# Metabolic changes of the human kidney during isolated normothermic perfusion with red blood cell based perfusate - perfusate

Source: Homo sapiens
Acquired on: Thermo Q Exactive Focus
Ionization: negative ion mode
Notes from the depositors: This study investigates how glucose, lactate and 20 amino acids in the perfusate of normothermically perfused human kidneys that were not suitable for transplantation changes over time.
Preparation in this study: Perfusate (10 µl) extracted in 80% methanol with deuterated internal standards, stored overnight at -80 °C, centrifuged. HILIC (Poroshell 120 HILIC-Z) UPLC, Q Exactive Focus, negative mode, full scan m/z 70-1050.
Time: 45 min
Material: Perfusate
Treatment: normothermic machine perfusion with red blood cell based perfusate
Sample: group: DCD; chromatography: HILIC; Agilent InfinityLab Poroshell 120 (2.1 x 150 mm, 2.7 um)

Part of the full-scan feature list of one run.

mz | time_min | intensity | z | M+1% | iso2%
196.903 | 15.95 | 4.0e4 | - | - | -
175.021 | 15.96 | 4.8e4 | - | - | -
174.895 | 15.97 | 1.7e5 | - | - | -
76.970 | 15.97 | 6.3e4 | - | - | -
185.140 | 15.98 | 6.9e4 | - | - | -
174.899 | 16.01 | 4.8e4 | - | - | -
140.121 | 16.02 | 6.1e4 | - | - | -
78.958 | 16.04 | 1.4e5 | - | - | -
221.066 | 16.05 | 4.4e4 | - | - | -
125.900 | 16.05 | 4.3e4 | - | - | -
92.034 | 16.06 | 2.4e5 | - | - | -
183.130 | 16.06 | 1.5e5 | - | - | -
76.970 | 16.08 | 7.0e4 | - | - | -
119.001 | 16.08 | 4.9e4 | - | - | -
196.903 | 16.09 | 4.2e4 | - | - | -
78.958 | 16.10 | 1.7e5 | - | - | -
174.899 | 16.11 | 5.0e4 | - | - | -
174.907 | 16.11 | 3.2e4 | - | - | -
174.893 | 16.16 | 1.6e5 | - | - | -
125.900 | 16.17 | 3.6e4 | - | - | -
96.977 | 16.17 | 8.7e4 | - | - | -
358.906 | 16.17 | 4.9e4 | - | - | -
175.017 | 16.18 | 1.6e5 | - | - | -
119.069 | 16.18 | 5.6e4 | - | - | -
78.958 | 16.23 | 1.6e5 | - | - | -
130.060 | 16.23 | 2.9e4 | - | - | -
146.101 | 16.26 | 7.4e4 | - | - | -
125.900 | 16.28 | 3.5e4 | - | - | -
115.007 | 16.29 | 2.0e5 | - | - | -
78.959 | 16.30 | 1.3e5 | - | - | -
76.970 | 16.30 | 5.8e4 | - | - | -
174.907 | 16.31 | 3.0e4 | - | - | -
130.060 | 16.31 | 2.9e4 | - | - | -
78.958 | 16.32 | 1.6e5 | - | - | -
78.959 | 16.37 | 1.1e5 | - | - | -
125.900 | 16.39 | 3.3e4 | - | - | -
174.899 | 16.40 | 5.0e4 | - | - | -
174.896 | 16.41 | 1.5e5 | - | - | -
136.991 | 16.41 | 6.5e4 | - | - | -
78.958 | 16.42 | 1.5e5 | - | - | -
78.958 | 16.44 | 8.7e4 | - | - | -
174.893 | 16.44 | 1.4e5 | - | - | -
130.060 | 16.44 | 3.4e4 | - | - | -
76.970 | 16.45 | 6.3e4 | - | - | -
175.021 | 16.45 | 6.2e4 | - | - | -
118.999 | 16.45 | 4.7e4 | - | - | -
122.025 | 16.46 | 3.7e4 | - | - | -
125.900 | 16.47 | 4.8e4 | - | - | -
175.018 | 16.48 | 1.6e5 | - | - | -
119.069 | 16.48 | 5.4e4 | - | - | -
183.130 | 16.51 | 3.3e4 | - | - | -
78.959 | 16.52 | 1.1e5 | - | - | -
175.017 | 16.52 | 1.5e5 | - | - | -
78.958 | 16.53 | 1.6e5 | - | - | -
119.001 | 16.56 | 5.2e4 | - | - | -
174.895 | 16.56 | 1.6e5 | - | - | -
76.970 | 16.57 | 7.2e4 | - | - | -
92.034 | 16.58 | 2.5e5 | - | - | -
175.019 | 16.59 | 1.5e5 | - | - | -
174.892 | 16.59 | 9.2e4 | - | - | -
118.999 | 16.62 | 4.6e4 | - | - | -
174.892 | 16.66 | 6.1e4 | - | - | -
78.958 | 16.67 | 1.3e5 | - | - | -
96.977 | 16.68 | 9.6e4 | - | - | -
125.900 | 16.69 | 3.4e4 | - | - | -
115.007 | 16.70 | 1.9e5 | - | - | -
78.958 | 16.70 | 1.5e5 | - | - | -
76.970 | 16.70 | 7.0e4 | - | - | -
125.900 | 16.72 | 3.6e4 | - | - | -
175.021 | 16.76 | 9.9e4 | - | - | -
175.018 | 16.78 | 1.5e5 | - | - | -
125.900 | 16.79 | 3.4e4 | - | - | -
174.893 | 16.80 | 1.4e5 | - | - | -
175.005 | 16.81 | 3.1e4 | - | - | -
130.060 | 16.83 | 2.9e4 | - | - | -
119.069 | 16.84 | 5.7e4 | - | - | -
78.958 | 16.84 | 1.4e5 | - | - | -
101.024 | 16.84 | 1.4e5 | - | - | -
131.071 | 16.85 | 6.0e4 | - | - | -
85.029 | 16.85 | 5.5e4 | - | - | -
118.999 | 16.85 | 4.9e4 | - | - | -
76.970 | 16.87 | 6.6e4 | - | - | -
174.895 | 16.89 | 1.5e5 | - | - | -
119.000 | 16.89 | 5.6e4 | - | - | -
175.015 | 16.89 | 4.7e4 | - | - | -
125.900 | 16.89 | 3.7e4 | - | - | -
78.958 | 16.91 | 1.5e5 | - | - | -
151.061 | 16.91 | 4.9e4 | - | - | -
174.907 | 16.92 | 2.9e4 | - | - | -
92.034 | 16.92 | 2.6e5 | - | - | -
105.019 | 16.93 | 1.5e5 | - | - | -
171.102 | 16.96 | 1.4e5 | - | - | -
119.001 | 16.96 | 5.1e4 | - | - | -
125.900 | 17.00 | 3.2e4 | - | - | -
76.970 | 17.01 | 6.6e4 | - | - | -
118.999 | 17.01 | 4.9e4 | - | - | -
175.022 | 17.01 | 3.8e4 | - | - | -
78.958 | 17.02 | 1.5e5 | - | - | -
175.018 | 17.03 | 1.5e5 | - | - | -
174.892 | 17.05 | 9.2e4 | - | - | -
125.900 | 17.08 | 3.9e4 | - | - | -
174.896 | 17.11 | 1.2e5 | - | - | -
174.907 | 17.11 | 3.2e4 | - | - | -
136.991 | 17.12 | 6.8e4 | - | - | -
78.958 | 17.14 | 1.5e5 | - | - | -
76.970 | 17.14 | 6.5e4 | - | - | -
119.069 | 17.16 | 5.6e4 | - | - | -
78.958 | 17.16 | 1.3e5 | - | - | -
374.865 | 17.18 | 3.3e4 | - | - | -
118.999 | 17.25 | 4.6e4 | - | - | -
76.970 | 17.26 | 5.7e4 | - | - | -
78.958 | 17.28 | 1.5e5 | - | - | -
125.900 | 17.28 | 3.1e4 | - | - | -
159.077 | 17.30 | 3.0e4 | - | - | -
174.893 | 17.31 | 1.2e5 | - | - | -
85.029 | 17.31 | 5.0e4 | - | - | -
174.896 | 17.33 | 1.3e5 | - | - | -
119.001 | 17.33 | 5.2e4 | - | - | -
115.007 | 17.36 | 2.0e5 | - | - | -
125.900 | 17.36 | 3.3e4 | - | - | -
78.958 | 17.37 | 1.4e5 | - | - | -
88.988 | 17.38 | 1.3e5 | - | - | -
78.958 | 17.41 | 1.4e5 | - | - | -
76.970 | 17.41 | 6.2e4 | - | - | -
115.007 | 17.42 | 1.9e5 | - | - | -
174.907 | 17.44 | 3.1e4 | - | - | -
76.970 | 17.45 | 6.1e4 | - | - | -
119.069 | 17.46 | 5.6e4 | - | - | -
175.018 | 17.47 | 1.5e5 | - | - | -
76.970 | 17.47 | 7.4e4 | - | - | -
118.999 | 17.50 | 4.7e4 | - | - | -
76.970 | 17.51 | 6.2e4 | - | - | -
175.021 | 17.52 | 8.2e4 | - | - | -
119.071 | 17.52 | 3.4e4 | - | - | -
125.900 | 17.52 | 3.0e4 | - | - | -
174.893 | 17.53 | 1.3e5 | - | - | -
115.007 | 17.54 | 2.0e5 | - | - | -
78.958 | 17.54 | 1.5e5 | - | - | -
236.971 | 17.54 | 3.5e4 | - | - | -
143.071 | 17.55 | 7.9e4 | - | - | -
434.832 | 17.55 | 4.0e4 | - | - | -
76.970 | 17.57 | 6.7e4 | - | - | -
119.000 | 17.57 | 5.2e4 | - | - | -
78.958 | 17.59 | 1.5e5 | - | - | -
125.900 | 17.60 | 3.0e4 | - | - | -
78.958 | 17.61 | 1.0e5 | - | - | -
174.907 | 17.61 | 3.0e4 | - | - | -
130.060 | 17.61 | 3.0e4 | - | - | -
228.009 | 17.62 | 3.2e4 | - | - | -
125.900 | 17.63 | 3.2e4 | - | - | -
80.975 | 17.67 | 9.6e4 | - | - | -
130.060 | 17.68 | 3.0e4 | - | - | -
125.900 | 17.68 | 3.0e4 | - | - | -
175.019 | 17.68 | 1.4e5 | - | - | -
76.970 | 17.68 | 6.6e4 | - | - | -
119.070 | 17.68 | 5.1e4 | - | - | -
276.887 | 17.68 | 4.8e4 | - | - | -
119.000 | 17.69 | 5.2e4 | - | - | -
76.970 | 17.70 | 6.1e4 | - | - | -
118.999 | 17.71 | 4.4e4 | - | - | -
175.017 | 17.72 | 1.3e5 | - | - | -
174.899 | 17.72 | 3.9e4 | - | - | -
119.000 | 17.74 | 5.3e4 | - | - | -
78.958 | 17.78 | 9.8e4 | - | - | -
174.894 | 17.79 | 1.4e5 | - | - | -
76.970 | 17.79 | 6.3e4 | - | - | -
175.005 | 17.81 | 3.6e4 | - | - | -
78.958 | 17.82 | 1.4e5 | - | - | -
120.035 | 17.85 | 1.6e5 | - | - | -
174.896 | 17.86 | 1.1e5 | - | - | -
125.900 | 17.86 | 3.0e4 | - | - | -
175.019 | 17.87 | 1.3e5 | - | - | -
76.970 | 17.88 | 7.7e4 | - | - | -
78.958 | 17.89 | 1.5e5 | - | - | -
342.947 | 17.89 | 4.8e4 | - | - | -
92.034 | 17.89 | 2.5e5 | - | - | -
174.895 | 17.92 | 1.4e5 | - | - | -
175.016 | 17.92 | 7.9e4 | - | - | -
76.970 | 17.94 | 5.6e4 | - | - | -
174.899 | 17.94 | 3.8e4 | - | - | -
452.843 | 17.94 | 3.1e4 | - | - | -
125.900 | 17.95 | 3.7e4 | - | - | -
111.009 | 17.95 | 7.2e4 | - | - | -
78.958 | 17.96 | 1.3e5 | - | - | -
76.970 | 17.98 | 6.4e4 | - | - | -
119.000 | 17.98 | 5.4e4 | - | - | -
174.895 | 17.98 | 1.3e5 | - | - | -
130.060 | 18.02 | 2.9e4 | - | - | -
125.900 | 18.03 | 3.3e4 | - | - | -
119.000 | 18.04 | 5.2e4 | - | - | -
175.017 | 18.06 | 1.2e5 | - | - | -
174.892 | 18.06 | 6.7e4 | - | - | -
115.007 | 18.07 | 1.9e5 | 1 | 7 | -
78.958 | 18.07 | 1.3e5 | - | - | -
125.900 | 18.07 | 3.9e4 | - | - | -
276.879 | 18.08 | 8.5e4 | - | - | -
228.009 | 18.08 | 3.6e4 | - | - | -
76.970 | 18.09 | 6.9e4 | - | - | -
78.958 | 18.10 | 1.4e5 | - | - | -
174.892 | 18.11 | 8.3e4 | - | - | -
130.060 | 18.11 | 2.9e4 | - | - | -
174.899 | 18.12 | 4.4e4 | - | - | -
175.018 | 18.12 | 1.3e5 | - | - | -
119.070 | 18.12 | 5.5e4 | - | - | -
360.958 | 18.13 | 7.8e4 | - | - | -
122.025 | 18.15 | 3.1e4 | - | - | -
105.019 | 18.17 | 1.1e5 | - | - | -
119.069 | 18.17 | 5.2e4 | - | - | -
76.970 | 18.21 | 6.7e4 | - | - | -
173.072 | 18.21 | 6.1e4 | - | - | -
174.896 | 18.22 | 1.1e5 | - | - | -
115.040 | 18.24 | 1.3e5 | - | - | -
119.069 | 18.24 | 5.6e4 | - | - | -
174.899 | 18.26 | 3.8e4 | - | - | -
109.029 | 18.27 | 3.0e4 | - | - | -
136.991 | 18.28 | 6.6e4 | - | - | -
175.021 | 18.28 | 6.9e4 | - | - | -
174.893 | 18.29 | 1.0e5 | - | - | -
162.982 | 18.29 | 8.4e4 | - | - | -
118.999 | 18.29 | 4.7e4 | - | - | -
125.900 | 18.29 | 3.0e4 | - | - | -
122.033 | 18.30 | 3.6e4 | - | - | -
78.958 | 18.31 | 1.2e5 | - | - | -
119.071 | 18.31 | 4.5e4 | - | - | -
131.071 | 18.31 | 5.9e4 | - | - | -
169.087 | 18.34 | 2.9e4 | - | - | -
174.893 | 18.35 | 9.0e4 | - | - | -
229.001 | 18.35 | 8.2e4 | - | - | -
175.020 | 18.37 | 9.9e4 | - | - | -
119.070 | 18.37 | 4.8e4 | - | - | -
119.000 | 18.37 | 5.1e4 | - | - | -
105.019 | 18.38 | 1.4e5 | - | - | -
76.970 | 18.39 | 8.1e4 | - | - | -
92.034 | 18.42 | 2.7e5 | - | - | -
420.924 | 18.43 | 3.1e4 | - | - | -
125.900 | 18.43 | 3.1e4 | - | - | -
175.017 | 18.45 | 1.0e5 | - | - | -
119.069 | 18.45 | 5.4e4 | - | - | -
78.958 | 18.49 | 1.1e5 | - | - | -
185.118 | 18.50 | 3.1e4 | - | - | -
256.871 | 18.51 | 6.1e4 | - | - | -
187.097 | 18.51 | 3.0e4 | - | - | -
174.893 | 18.51 | 8.8e4 | - | - | -
135.045 | 18.51 | 4.1e4 | - | - | -
393.877 | 18.51 | 3.2e4 | - | - | -
202.035 | 18.52 | 4.3e4 | - | - | -
306.926 | 18.53 | 3.6e4 | - | - | -
157.005 | 18.54 | 1.1e5 | - | - | -
175.020 | 18.55 | 8.8e4 | - | - | -
245.015 | 18.56 | 1.1e5 | - | - | -
353.859 | 18.56 | 5.5e4 | - | - | -
125.900 | 18.56 | 3.2e4 | - | - | -
430.836 | 18.57 | 6.3e4 | 1 | 31 | -
138.019 | 18.57 | 7.7e4 | - | - | -
412.826 | 18.59 | 4.0e4 | - | - | -
384.903 | 18.60 | 3.2e4 | - | - | -
368.944 | 18.63 | 6.9e4 | - | - | -
180.900 | 18.64 | 9.3e4 | - | - | -
334.848 | 18.64 | 2.0e5 | - | - | -
372.867 | 18.64 | 5.1e4 | - | - | -
372.970 | 18.64 | 3.5e4 | - | - | -
125.900 | 18.66 | 3.7e4 | - | - | -
76.970 | 18.67 | 8.2e4 | - | - | -
335.848 | 18.67 | 3.7e4 | - | - | -
228.009 | 18.68 | 2.9e4 | - | - | -
314.897 | 18.70 | 3.8e4 | - | - | -
256.939 | 18.70 | 3.1e4 | - | - | -
348.921 | 18.70 | 2.9e4 | - | - | -
76.970 | 18.72 | 8.8e4 | - | - | -
125.900 | 18.72 | 3.2e4 | - | - | -
140.986 | 18.72 | 1.1e5 | - | - | -
294.993 | 18.72 | 1.1e5 | - | - | -
749.125 | 18.72 | 3.5e4 | - | - | -
288.949 | 18.73 | 3.5e4 | - | - | -
125.900 | 18.73 | 3.4e4 | - | - | -
294.890 | 18.74 | 1.5e5 | - | - | -
331.910 | 18.74 | 8.4e4 | - | - | -
122.025 | 18.74 | 3.6e4 | - | - | -
293.997 | 18.74 | 2.9e4 | - | - | -
332.084 | 18.75 | 1.5e5 | - | - | -
174.899 | 18.75 | 4.3e4 | - | - | -
114.936 | 18.76 | 3.9e4 | - | - | -
196.895 | 18.78 | 9.2e4 | - | - | -
349.098 | 18.78 | 8.7e4 | - | - | -
390.878 | 18.78 | 6.9e4 | - | - | -
324.937 | 18.78 | 6.8e4 | - | - | -
168.980 | 18.80 | 1.6e5 | - | - | -
76.970 | 18.80 | 7.4e4 | - | - | -
119.001 | 18.80 | 5.4e4 | - | - | -
228.004 | 18.80 | 1.0e5 | - | - | -
236.920 | 18.80 | 8.5e4 | - | - | -
298.894 | 18.81 | 4.8e4 | - | - | -
467.047 | 18.81 | 3.9e4 | - | - | -
254.931 | 18.82 | 7.7e4 | - | - | -
136.991 | 18.82 | 6.8e4 | - | - | -
348.103 | 18.83 | 1.3e5 | - | - | -
235.922 | 18.83 | 1.2e5 | - | - | -
158.952 | 18.83 | 4.1e4 | - | - | -
266.908 | 18.83 | 3.2e4 | - | - | -
408.888 | 18.83 | 1.0e5 | - | - | -
125.900 | 18.85 | 3.7e4 | - | - | -
76.970 | 18.85 | 8.9e4 | - | - | -
158.952 | 18.86 | 4.2e4 | - | - | -
96.960 | 18.88 | 1.1e5 | - | - | -
285.919 | 18.88 | 6.9e4 | - | - | -
288.082 | 18.89 | 6.9e4 | - | - | -
156.005 | 18.90 | 1.9e5 | - | - | -
253.933 | 18.90 | 1.0e5 | - | - | -
76.970 | 18.91 | 9.8e4 | - | - | -
119.069 | 18.93 | 5.3e4 | - | - | -
76.970 | 18.93 | 8.5e4 | - | - | -
175.019 | 18.93 | 6.0e4 | - | - | -
148.973 | 18.94 | 4.0e4 | - | - | -
344.997 | 18.95 | 5.1e4 | - | - | -
424.077 | 18.95 | 4.5e4 | - | - | -
122.025 | 18.95 | 3.4e4 | - | - | -
76.970 | 18.96 | 1.0e5 | - | - | -
356.907 | 18.96 | 4.5e4 | - | - | -
428.911 | 18.96 | 4.2e4 | - | - | -
96.977 | 18.96 | 1.2e5 | - | - | -
125.900 | 18.97 | 3.2e4 | - | - | -
79.956 | 18.98 | 3.1e4 | - | - | -
174.894 | 18.98 | 4.9e4 | - | - | -
119.000 | 18.98 | 4.8e4 | - | - | -
313.900 | 18.99 | 4.5e4 | - | - | -
350.861 | 19.00 | 3.9e4 | - | - | -
174.899 | 19.01 | 4.4e4 | - | - | -
112.955 | 19.01 | 4.3e4 | - | - | -
76.970 | 19.01 | 9.1e4 | - | - | -
196.910 | 19.04 | 1.0e5 | - | - | -
139.007 | 19.04 | 4.5e4 | - | - | -
167.983 | 19.04 | 2.2e5 | - | - | -
188.059 | 19.04 | 3.9e4 | - | - | -
190.035 | 19.04 | 3.7e4 | - | - | -
119.070 | 19.05 | 4.7e4 | - | - | -
254.938 | 19.05 | 4.7e4 | - | - | -
175.020 | 19.05 | 4.2e4 | - | - | -
265.147 | 19.06 | 8.5e4 | - | - | -
156.012 | 19.06 | 5.8e4 | - | - | -
174.894 | 19.06 | 4.2e4 | - | - | -
119.070 | 19.10 | 4.3e4 | - | - | -
79.956 | 19.10 | 3.2e4 | - | - | -
119.001 | 19.11 | 5.0e4 | - | - | -
76.970 | 19.11 | 9.7e4 | - | - | -
125.900 | 19.11 | 4.2e4 | - | - | -
436.059 | 19.15 | 1.1e5 | - | - | -
78.958 | 19.16 | 4.7e4 | - | - | -
110.975 | 19.16 | 3.4e4 | - | - | -
78.959 | 19.16 | 4.1e4 | - | - | -
174.899 | 19.18 | 4.8e4 | - | - | -
216.853 | 19.18 | 9.1e4 | - | - | -
316.044 | 19.19 | 1.0e5 | 1 | 22 | -
167.987 | 19.19 | 4.6e4 | - | - | -
174.894 | 19.19 | 3.6e4 | - | - | -
168.988 | 19.19 | 3.1e4 | - | - | -
388.893 | 19.20 | 4.0e4 | - | - | -
76.970 | 19.22 | 1.0e5 | - | - | -
270.062 | 19.23 | 4.6e4 | - | - | -
125.900 | 19.24 | 4.1e4 | - | - | -
184.994 | 19.24 | 1.1e5 | - | - | -
96.977 | 19.26 | 1.3e5 | - | - | -
292.086 | 19.28 | 9.1e4 | 1 | 20 | -
76.970 | 19.29 | 9.6e4 | - | - | -
125.900 | 19.30 | 3.9e4 | - | - | -
76.970 | 19.32 | 9.7e4 | - | - | -
140.986 | 19.32 | 8.9e4 | - | - | -
273.883 | 19.34 | 1.5e5 | - | - | -
236.929 | 19.34 | 8.9e4 | - | - | -
119.070 | 19.34 | 4.4e4 | - | - | -
158.952 | 19.35 | 9.1e4 | - | - | -
357.103 | 19.35 | 5.8e4 | - | - | -
197.903 | 19.35 | 4.3e4 | - | - | -
79.956 | 19.35 | 2.9e4 | - | - | -
270.888 | 19.38 | 4.2e4 | - | - | -
290.077 | 19.38 | 3.7e4 | - | - | -
151.040 | 19.39 | 4.4e4 | - | - | -
76.970 | 19.40 | 1.1e5 | - | - | -
78.959 | 19.40 | 3.3e4 | - | - | -
96.977 | 19.42 | 1.4e5 | - | - | -
119.070 | 19.42 | 3.4e4 | - | - | -
79.956 | 19.44 | 3.1e4 | - | - | -
125.900 | 19.45 | 4.4e4 | - | - | -
174.985 | 19.45 | 2.9e4 | - | - | -
147.946 | 19.45 | 4.3e4 | - | - | -
79.956 | 19.47 | 2.9e4 | - | - | -
119.069 | 19.49 | 4.5e4 | - | - | -
78.959 | 19.49 | 3.0e4 | - | - | -
76.970 | 19.49 | 1.1e5 | - | - | -
140.986 | 19.52 | 7.7e4 | - | - | -
125.900 | 19.53 | 4.2e4 | - | - | -
140.986 | 19.54 | 7.2e4 | - | - | -
119.000 | 19.56 | 4.2e4 | - | - | -
119.069 | 19.60 | 4.3e4 | - | - | -
79.956 | 19.61 | 3.1e4 | - | - | -
76.970 | 19.64 | 1.2e5 | - | - | -
119.000 | 19.65 | 4.6e4 | - | - | -
132.030 | 19.67 | 3.5e4 | - | - | -
174.040 | 19.67 | 2.9e4 | - | - | -
125.900 | 19.67 | 3.5e4 | - | - | -
272.063 | 19.69 | 1.1e5 | - | - | -
